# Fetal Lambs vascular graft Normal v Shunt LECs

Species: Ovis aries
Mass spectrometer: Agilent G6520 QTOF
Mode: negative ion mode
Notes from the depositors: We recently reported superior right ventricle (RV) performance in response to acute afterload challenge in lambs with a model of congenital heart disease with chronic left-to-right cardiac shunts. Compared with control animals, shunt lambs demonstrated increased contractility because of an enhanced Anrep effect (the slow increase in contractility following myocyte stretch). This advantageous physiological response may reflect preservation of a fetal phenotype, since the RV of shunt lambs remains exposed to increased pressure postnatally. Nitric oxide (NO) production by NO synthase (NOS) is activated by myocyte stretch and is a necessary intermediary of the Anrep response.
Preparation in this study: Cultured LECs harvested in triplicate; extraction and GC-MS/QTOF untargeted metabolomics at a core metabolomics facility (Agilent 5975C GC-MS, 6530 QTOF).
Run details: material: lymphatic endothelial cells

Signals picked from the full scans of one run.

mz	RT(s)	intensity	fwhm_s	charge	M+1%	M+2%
444.025	1006	7.0e3	8	1	15	-
121.029	1008	1.2e5	9	1	9	1
165.019	1008	8.4e4	9	1	9	1
346.055	1008	2.3e4	7	1	12	-
77.040	1008	8.0e3	9	1	9	-
314.900	1013	7.9e3	7	-	-	-
236.878	1013	6.4e3	6	-	-	-
220.897	1014	5.6e3	43	-	-	-
236.880	1023	6.7e3	15	-	-	-
221.024	1024	5.6e3	6	-	-	-
336.885	1026	9.5e3	58	-	-	-
472.818	1027	9.2e3	60	-	-	-
221.021	1030	5.7e3	7	-	-	-
216.928	1033	3.8e4	60	-	-	-
78.959	1033	9.5e3	81	-	-	-
608.749	1035	7.0e3	58	-	-	-
198.917	1037	1.8e4	60	-	-	-
570.793	1041	7.1e3	59	-	-	-
352.859	1042	1.7e4	58	-	-	-
334.855	1042	5.0e3	34	-	-	-
434.861	1045	6.0e3	58	-	-	-
548.811	1046	7.9e3	42	-	-	-
234.904	1046	5.3e3	44	-	-	-
488.791	1047	9.9e3	58	-	-	-
96.969	1048	1.3e4	59	-	-	-
236.894	1049	8.8e3	27	-	-	-
624.724	1049	5.7e3	50	-	-	-
232.902	1051	3.4e4	56	-	-	-
450.836	1051	1.3e4	49	-	-	-
684.742	1052	6.1e3	41	-	-	-
314.903	1053	1.7e4	51	-	-	-
586.768	1053	8.6e3	48	-	-	-
330.878	1054	2.1e4	40	-	-	-
214.892	1054	7.4e3	57	-	-	-
254.908	1054	5.7e3	46	-	-	-
194.946	1055	2.9e4	41	-	-	-
368.834	1056	8.6e3	52	-	-	-
564.786	1056	7.1e3	34	-	-	-
174.946	1057	1.6e4	62	1	7	-
428.852	1057	5.5e3	39	-	-	-
